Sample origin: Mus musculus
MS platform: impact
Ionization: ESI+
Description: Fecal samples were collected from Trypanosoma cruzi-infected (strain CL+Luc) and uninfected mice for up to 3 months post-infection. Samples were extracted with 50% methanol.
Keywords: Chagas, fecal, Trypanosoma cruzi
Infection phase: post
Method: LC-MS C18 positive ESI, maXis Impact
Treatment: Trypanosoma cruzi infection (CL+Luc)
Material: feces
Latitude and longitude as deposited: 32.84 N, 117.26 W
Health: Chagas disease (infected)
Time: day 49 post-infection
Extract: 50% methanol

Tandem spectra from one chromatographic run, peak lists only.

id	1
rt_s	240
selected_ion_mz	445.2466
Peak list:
72.0864   7,
137.0639   78,
138.0672   7,
179.0741   14,
249.1631   2,
250.1471   100,
251.1505   17,
267.1737   65,
268.1763   11
$$$$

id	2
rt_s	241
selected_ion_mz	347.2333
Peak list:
91.0597   18,
105.0744   30,
107.0904   29,
119.0891   33,
121.1066   19,
131.0893   40,
133.1050   33,
143.0898   38,
145.1053   83,
147.1210   55,
151.0791   18,
157.1052   58,
159.1211   95,
161.1368   50,
169.1049   18,
171.1211   35,
173.1366   34,
183.1201   21,
185.1013   16,
197.1370   18,
203.1100   40,
205.1265   19,
215.1093   18,
217.1251   35,
223.1524   16,
228.0507   28,
235.1357   17,
251.1828   21,
253.1982   41,
254.2041   17,
265.1993   24,
273.1693   100,
283.2084   19,
311.2020   56,
329.2137   71,
345.1911   76
$$$$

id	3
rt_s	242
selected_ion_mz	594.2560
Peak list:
126.0262   18,
199.1522   4,
208.0672   22,
209.1377   3,
225.1674   3,
227.1466   14,
228.1499   3,
229.1617   5,
235.1512   5,
243.1785   2,
253.1618   9,
283.2092   2,
293.1904   2,
295.2079   3,
317.2295   10,
318.2315   3,
335.2397   74,
336.2436   22,
337.2483   3,
352.1599   6,
353.2500   21,
354.2533   6,
378.1764   5,
408.2210   3,
460.2540   60,
461.2572   19,
462.2569   6,
478.2644   100,
479.2681   32,
480.2671   8,
496.2744   5,
514.2852   3
$$$$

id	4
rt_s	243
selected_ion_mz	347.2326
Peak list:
81.0756   2,
105.0755   5,
107.0884   2,
109.1044   2,
119.0903   2,
121.1053   4,
131.0893   2,
135.1213   3,
145.1064   2,
147.1214   4,
157.1043   4,
159.1207   5,
161.1366   3,
171.1217   2,
203.1127   2,
215.1297   2,
228.0501   3,
273.1708   100,
274.1728   15,
275.1770   3,
277.2197   3,
311.2024   2,
329.2130   3,
345.1913   88
$$$$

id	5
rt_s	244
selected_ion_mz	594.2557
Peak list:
126.0264   24,
199.1522   5,
208.0677   28,
209.0703   3,
209.1366   5,
211.1517   3,
225.1681   4,
227.1464   17,
228.1498   3,
229.1617   6,
235.1516   5,
241.1622   3,
243.1772   3,
253.1620   11,
283.2093   3,
293.1937   3,
317.2292   15,
318.2333   3,
319.2444   5,
335.2396   81,
336.2426   22,
337.2546   17,
338.2562   3,
352.1602   6,
353.2498   22,
354.2534   6,
378.1767   6,
408.2214   3,
460.2538   61,
461.2571   20,
462.2673   35,
463.2699   8,
478.2643   100,
479.2669   31,
480.2713   9,
496.2728   3
$$$$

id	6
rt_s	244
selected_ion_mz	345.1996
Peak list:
215.1305   2,
273.1703   100,
274.1736   11
$$$$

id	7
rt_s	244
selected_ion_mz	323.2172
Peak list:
59.0554   7,
73.0368   5,
85.0702   10,
86.1007   7,
93.0727   5,
95.0918   5,
103.0807   29,
105.0744   9,
107.0540   7,
107.0883   6,
111.0872   4,
117.0983   8,
119.0907   8,
129.0740   6,
130.0687   5,
131.0748   100,
132.0793   5,
133.1044   7,
147.0475   5,
147.0855   5,
147.1217   5,
148.0793   6,
151.0757   5,
154.1299   5,
159.1239   5,
160.0751   11,
164.0738   7,
171.1206   5,
194.0843   5,
220.1757   6,
283.2009   7,
297.2231   6
$$$$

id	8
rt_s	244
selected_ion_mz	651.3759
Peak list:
86.1011   14,
116.0736   16,
120.0844   13,
212.1294   17,
229.1586   31,
233.1677   19,
261.1640   19,
264.1262   73,
282.1371   56,
311.1779   53,
312.1799   13,
339.1718   36,
341.1891   60,
342.1923   15,
359.1996   100,
360.2036   24,
369.1845   45,
370.1857   15,
371.1466   15,
377.2112   40,
378.2133   12,
387.1941   67,
388.1977   17,
395.2189   17,
405.2050   36,
423.2151   13,
452.2566   37,
482.2677   31,
500.2767   32,
501.2790   12,
516.1923   16,
534.2004   23,
552.2094   26,
567.3178   12,
597.3286   19,
598.3374   12
$$$$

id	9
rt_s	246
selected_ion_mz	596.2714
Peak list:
126.0261   15,
159.1208   4,
185.1361   2,
199.1518   5,
208.0673   12,
209.1357   5,
211.1520   2,
213.1672   6,
225.1666   2,
227.1463   12,
227.1828   5,
229.1614   3,
241.1982   4,
295.2098   2,
295.2433   2,
319.2447   14,
320.2478   4,
335.2400   4,
337.2556   48,
338.2586   12,
352.1605   3,
460.2538   3,
462.2692   100,
463.2724   30,
464.2707   8,
478.2650   5,
480.2789   9,
481.2828   3
$$$$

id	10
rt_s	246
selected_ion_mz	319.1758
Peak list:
81.0742   2,
95.0897   2,
99.0479   3,
103.0802   5,
106.0683   7,
107.0887   2,
111.0831   3,
120.0821   3,
124.0803   7,
126.0951   2,
131.0748   4,
131.0912   5,
132.0836   4,
133.1062   3,
134.0639   27,
135.0723   7,
136.0773   4,
145.1060   4,
148.0800   100,
149.0846   11,
150.0942   2,
157.1044   3,
159.1203   3,
166.0898   60,
167.0947   5,
171.1210   3,
175.1481   4,
176.0742   17,
177.0781   4,
194.0847   60,
195.0872   7,
231.1517   4,
259.1469   5,
273.1659   4,
299.2082   2
$$$$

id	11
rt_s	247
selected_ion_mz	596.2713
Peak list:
126.0261   16,
147.1208   2,
159.1212   5,
185.1365   2,
199.1519   6,
208.0673   13,
209.1361   6,
211.1516   3,
213.1671   5,
225.1673   2,
227.1466   14,
227.1826   5,
228.1502   2,
229.1618   3,
241.1980   4,
248.0980   2,
295.2092   2,
295.2455   2,
319.2450   15,
320.2480   4,
337.2552   48,
338.2588   13,
352.1604   3,
354.1749   2,
462.2693   100,
463.2726   30,
464.2708   8,
480.2798   8,
481.2823   2
$$$$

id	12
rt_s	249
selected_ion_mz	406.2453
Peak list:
82.0695   5,
84.0528   5,
86.1019   38,
100.0805   14,
109.0693   9,
112.1156   41,
113.1187   4,
119.0884   7,
120.0858   10,
126.0282   4,
126.1326   19,
127.0886   11,
133.1067   6,
135.1197   5,
136.0806   5,
141.1410   6,
142.1263   4,
143.0905   4,
149.1356   4,
152.1126   5,
157.1038   8,
159.1249   5,
161.1383   5,
166.0915   7,
169.1382   65,
170.1411   6,
197.1297   10,
213.1208   6,
213.1633   100,
214.1681   9,
225.1691   4,
241.1605   7,
265.1203   8,
279.1660   4,
293.1164   7,
313.1078   6
$$$$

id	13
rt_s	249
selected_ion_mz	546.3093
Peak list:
108.0157   12,
126.0265   5,
152.0414   15,
156.0824   3,
162.0242   2,
166.0574   14,
178.0901   6,
180.0365   27,
181.0388   2,
198.0483   3,
238.0778   100,
239.0815   10,
240.0724   4,
291.1731   6,
319.1686   3,
462.2646   2
$$$$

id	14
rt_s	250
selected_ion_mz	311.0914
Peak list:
92.0544   20,
108.0486   35,
109.0520   2,
110.0639   3,
125.0627   2,
127.0540   4,
141.0575   3,
154.0654   10,
155.0726   8,
156.0155   41,
156.0810   100,
157.0189   3,
157.0832   6,
173.0620   6,
218.0262   8,
230.0826   4,
245.1069   11
$$$$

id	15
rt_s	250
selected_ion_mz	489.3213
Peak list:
70.0705   2,
86.1018   26,
116.0748   25,
120.0850   51,
121.0884   5,
180.1050   3,
199.1833   2,
211.1483   2,
229.1576   27,
230.1637   5,
233.1680   100,
234.1714   17,
235.1704   3,
261.1631   49,
262.1669   11,
263.1406   4,
264.1459   2,
345.1487   3
$$$$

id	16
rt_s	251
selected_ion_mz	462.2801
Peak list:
86.1014   41,
103.1275   7,
107.0910   10,
109.1041   10,
119.0916   9,
120.0848   11,
126.0266   24,
133.0378   10,
133.1041   7,
137.0645   79,
138.0666   9,
145.1037   12,
150.0623   10,
156.0849   10,
159.0918   7,
171.1215   14,
175.1140   8,
179.0742   11,
180.1075   7,
192.1071   13,
199.1516   11,
208.0710   18,
209.1366   13,
227.1480   9,
227.1814   11,
239.1810   8,
264.1628   33,
265.1640   10,
281.1873   100,
282.1919   20,
319.2433   9,
337.2537   24,
338.2610   7,
391.2302   21,
459.2482   13,
460.2680   12
$$$$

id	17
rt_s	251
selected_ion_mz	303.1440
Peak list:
86.1001   8,
95.0885   3,
105.0736   4,
107.0872   4,
119.0884   4,
121.1000   3,
124.0791   11,
128.0541   5,
131.0911   3,
133.1044   4,
136.0813   4,
145.1043   8,
146.0644   100,
147.0688   5,
147.1210   3,
148.0810   3,
174.0585   5,
180.1050   24,
181.1088   5,
182.1120   3,
185.1339   3,
212.1043   3,
213.1052   3,
214.1166   3,
227.1175   3,
229.1358   6,
241.1040   4,
243.0713   3,
243.1131   3,
255.1179   12,
256.1182   3,
257.1331   15,
259.1483   4
$$$$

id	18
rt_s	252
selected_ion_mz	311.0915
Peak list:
92.0543   23,
93.0597   2,
108.0489   35,
109.0524   3,
110.0638   2,
125.0625   3,
127.0546   4,
141.0581   3,
154.0656   10,
155.0728   7,
156.0152   35,
156.0812   100,
157.0833   6,
173.0632   8,
218.0265   7,
230.0829   4,
245.1068   9
$$$$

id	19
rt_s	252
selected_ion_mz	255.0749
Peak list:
91.0597   14,
128.0668   4,
129.0704   5,
133.0311   5,
133.1024   5,
137.0276   53,
138.0273   8,
143.0876   7,
145.0328   7,
152.0666   7,
153.0751   12,
155.0601   4,
157.0689   14,
171.0832   15,
181.0682   35,
182.0750   5,
198.0673   4,
199.0791   100,
200.0813   9,
209.0654   6,
212.0487   4,
227.0747   46,
228.0775   6,
237.0570   16,
238.0618   7
$$$$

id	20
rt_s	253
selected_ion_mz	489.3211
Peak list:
70.0709   17,
86.1009   35,
87.1004   5,
110.0742   6,
116.0752   34,
120.0857   70,
130.0699   4,
135.1215   4,
138.0630   4,
159.1183   4,
166.0894   5,
170.0639   6,
183.0808   6,
183.1534   5,
184.0784   6,
185.1707   6,
199.1844   16,
200.1868   6,
209.1046   5,
213.1681   4,
217.1380   4,
228.0529   9,
229.1579   23,
230.1622   5,
233.1679   100,
234.1708   16,
261.1627   46,
262.1635   8,
263.1430   94,
264.1453   18,
297.1479   11,
298.1486   4,
302.1496   5,
345.1447   15,
368.1709   4,
374.2494   5
$$$$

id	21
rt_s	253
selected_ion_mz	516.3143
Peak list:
126.0261   100,
133.1054   9,
145.1064   8,
147.1200   15,
149.1371   7,
159.1211   27,
161.1363   26,
173.1359   11,
175.1514   7,
177.1325   7,
185.1372   8,
189.1305   6,
199.1527   17,
208.0679   26,
209.1355   7,
211.1509   10,
213.1663   14,
227.1458   12,
227.1815   6,
241.1624   7,
243.1771   7,
300.1319   8,
309.2622   7,
314.1432   6,
319.2439   22,
320.2470   8,
337.2547   75,
338.2596   22,
355.2646   25,
356.2686   10,
450.2664   7,
462.2690   88,
463.2746   25,
464.2694   8,
480.2805   35,
481.2840   9
$$$$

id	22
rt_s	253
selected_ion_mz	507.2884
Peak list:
85.0339   16,
93.0751   3,
95.0903   3,
107.0899   4,
111.0861   3,
119.0902   11,
120.0857   3,
121.1059   3,
123.0846   11,
126.0260   49,
133.1060   3,
137.1009   14,
143.0892   3,
144.1065   18,
147.1208   4,
159.1204   3,
161.1366   4,
162.1159   5,
175.1519   15,
176.1564   3,
185.1364   18,
186.1405   3,
193.1625   6,
203.1476   27,
204.1518   4,
221.1570   52,
222.1610   9,
323.1890   7,
328.1621   4,
346.1702   10,
381.2789   17,
382.2611   100,
383.2650   28,
384.2644   3,
435.2572   14,
448.2042   4
$$$$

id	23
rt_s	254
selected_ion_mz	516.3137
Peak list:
119.0895   5,
126.0262   100,
133.1047   6,
135.1207   6,
145.1052   5,
147.1213   15,
159.1211   23,
161.1366   24,
173.1372   10,
175.1151   7,
175.1514   9,
177.1303   8,
185.1363   7,
189.1316   6,
199.1522   15,
208.0679   17,
213.1676   12,
227.1480   8,
241.1609   6,
288.1293   6,
300.1296   8,
302.1459   5,
309.2613   10,
314.1429   5,
319.2450   23,
320.2481   6,
337.2553   74,
338.2578   21,
355.2656   27,
356.2686   9,
373.2763   5,
462.2700   69,
463.2733   23,
464.2710   6,
480.2805   31,
481.2830   8
$$$$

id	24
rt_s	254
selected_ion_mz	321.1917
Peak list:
83.0912   16,
106.0721   4,
107.0756   4,
108.0854   67,
109.0668   4,
109.0910   4,
121.1050   5,
126.0962   19,
131.0738   7,
133.1033   5,
134.0662   5,
134.1016   4,
135.0831   5,
136.0804   71,
137.0816   5,
148.0802   23,
149.0873   6,
150.0957   100,
151.0785   22,
153.0214   5,
161.0251   5,
164.0759   5,
166.0902   10,
168.1061   53,
169.1081   5,
178.0906   41,
179.0915   4,
181.9804   4,
194.0847   14,
196.1001   17,
199.9961   6,
203.1086   5,
233.1693   8,
261.1613   6,
275.1761   7,
283.1075   4
$$$$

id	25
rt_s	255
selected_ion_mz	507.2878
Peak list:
85.0330   17,
93.0748   7,
95.0910   5,
105.0740   7,
119.0899   12,
121.1045   8,
123.0846   7,
126.0259   35,
128.0255   4,
135.1196   4,
137.1010   8,
144.1041   14,
147.1192   4,
157.1032   4,
161.1379   9,
162.1174   8,
175.1178   4,
175.1510   21,
180.1057   8,
185.1366   17,
193.1610   8,
203.1458   27,
204.1481   4,
221.1569   51,
222.1604   9,
328.1620   4,
346.1768   8,
381.2759   17,
382.1834   5,
382.2605   100,
383.2646   31,
384.2675   6,
435.2595   21,
436.2624   6,
448.2007   5,
505.3196   5
$$$$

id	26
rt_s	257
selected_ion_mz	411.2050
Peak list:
117.0377   4,
119.0526   4,
145.0327   40,
146.0364   3,
147.0483   38,
148.0513   5,
149.0617   4,
177.0585   100,
178.0622   9,
218.1208   3,
235.1470   6,
265.1576   8
$$$$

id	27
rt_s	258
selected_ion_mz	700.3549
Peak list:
180.1058   6,
271.1474   4,
283.1429   3,
301.1569   9,
302.1611   3,
303.1733   8,
325.1573   3,
378.1503   2,
408.1595   8,
409.1637   2,
410.1737   3,
450.1712   100,
451.1772   60,
451.2470   2,
452.1775   18,
453.1765   4,
573.2402   20,
574.2443   23,
575.2542   35,
576.2610   26,
577.2620   10,
578.2669   2,
697.3095   2,
698.3237   75
$$$$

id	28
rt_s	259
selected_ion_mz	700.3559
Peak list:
180.1069   4,
271.1458   4,
283.1458   2,
287.1130   3,
301.1573   12,
302.1627   2,
303.1706   6,
325.1531   2,
326.1624   2,
378.1526   3,
408.1594   5,
410.1728   4,
450.1714   100,
451.1771   64,
452.1780   17,
453.1830   4,
557.2434   3,
573.2395   18,
574.2448   16,
575.2540   36,
576.2603   32,
577.2636   11,
578.2663   3,
698.3219   58
$$$$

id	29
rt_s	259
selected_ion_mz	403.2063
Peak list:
70.0706   3,
79.0615   2,
119.0908   4,
121.1044   3,
131.0888   2,
157.1013   2,
167.0728   2,
169.0912   3,
215.1425   3,
233.1573   3,
243.1378   2,
273.1700   11,
331.1040   3,
331.1762   100,
332.1786   16,
333.1785   3,
345.1875   10,
346.1964   3,
351.2351   3
$$$$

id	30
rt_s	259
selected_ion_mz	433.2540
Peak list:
130.0691   3,
144.0836   2,
147.1201   2,
180.1023   3,
229.0778   3,
303.1819   3,
351.1888   3,
361.2221   100,
362.2256   17,
363.2308   2,
369.1925   3,
375.2375   2
$$$$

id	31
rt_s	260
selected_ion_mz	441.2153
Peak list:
117.0375   4,
145.0326   31,
146.0365   3,
149.0638   4,
177.0586   100,
178.0619   12,
248.1319   2,
265.1581   9
$$$$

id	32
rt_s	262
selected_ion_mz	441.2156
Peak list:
117.0379   4,
145.0328   33,
146.0368   3,
149.0641   4,
177.0586   100,
178.0621   11,
248.1313   3,
251.1829   3,
265.1580   8,
269.1942   7
$$$$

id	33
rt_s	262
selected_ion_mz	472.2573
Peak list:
124.0800   8,
131.0748   5,
156.0820   4,
168.0692   10,
180.1059   100,
181.1093   11,
303.1735   15,
304.1783   3,
347.1638   24,
348.1685   5,
351.1864   5,
369.1977   4,
451.1710   2,
469.3112   5
$$$$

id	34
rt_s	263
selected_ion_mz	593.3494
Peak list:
343.1679   100,
344.1744   75,
345.1779   16,
466.2356   6,
467.2423   6,
468.2508   17,
469.2572   14,
470.2617   4,
591.3192   18
$$$$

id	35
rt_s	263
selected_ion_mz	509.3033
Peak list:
85.0335   24,
86.1028   3,
95.0901   4,
121.1056   5,
124.0820   3,
126.0257   44,
139.1166   3,
144.1060   16,
162.1158   5,
177.1670   9,
180.1058   13,
187.1496   3,
195.1765   7,
223.1732   3,
240.2026   4,
241.1848   6,
255.1725   5,
259.1937   27,
260.1946   5,
297.2111   15,
298.2102   3,
303.1746   4,
325.2005   8,
330.1772   14,
331.1781   4,
343.1675   5,
343.2164   7,
344.1800   3,
348.1863   10,
349.1978   3,
383.2923   18,
384.2779   100,
385.1427   9,
385.2813   25,
471.2895   4,
489.2903   3
$$$$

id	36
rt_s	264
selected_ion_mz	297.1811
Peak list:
79.0581   7,
83.0916   15,
107.0918   9,
110.0647   31,
119.0883   12,
120.0845   7,
121.0899   7,
121.1055   9,
124.0804   87,
125.0868   29,
126.0960   15,
133.1044   10,
136.0802   31,
162.1149   9,
163.1172   8,
164.0746   54,
180.1029   11,
201.1677   9,
211.0773   9,
211.1278   62,
212.1319   17,
213.1373   7,
224.1371   10,
225.1401   16,
239.1582   9,
269.1331   20,
270.1374   21,
271.1503   46,
281.0830   9,
283.1443   22,
285.1003   7,
285.1635   100,
286.1624   17
$$$$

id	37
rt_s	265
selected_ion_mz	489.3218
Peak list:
86.1013   27,
116.0747   25,
120.0851   48,
121.0880   5,
229.1584   20,
230.1610   2,
233.1682   100,
234.1706   16,
261.1626   47,
262.1658   8,
374.2446   2
$$$$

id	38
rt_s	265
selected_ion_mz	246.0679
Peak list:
154.0700   3,
159.0302   3,
166.0677   4,
167.0753   3,
182.0643   14,
184.0794   3,
194.0639   7,
200.0560   3,
201.0409   2,
204.0506   4,
212.0737   6,
228.0509   100,
229.0534   10,
230.0485   4
$$$$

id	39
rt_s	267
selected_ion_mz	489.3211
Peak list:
86.1011   37,
87.1059   2,
116.0749   27,
120.0851   48,
121.0862   3,
131.0762   3,
147.1187   2,
229.1577   17,
230.1575   2,
233.1684   100,
234.1711   17,
261.1622   37,
262.1672   7,
374.2478   2,
419.2270   6
$$$$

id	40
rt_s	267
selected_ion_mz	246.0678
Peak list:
159.0299   3,
166.0688   5,
167.0773   5,
173.0872   3,
182.0647   18,
183.0667   2,
184.0811   2,
194.0634   11,
200.0568   3,
204.0494   3,
212.0751   4,
213.0809   2,
228.0506   100,
229.0545   8,
230.0520   3
$$$$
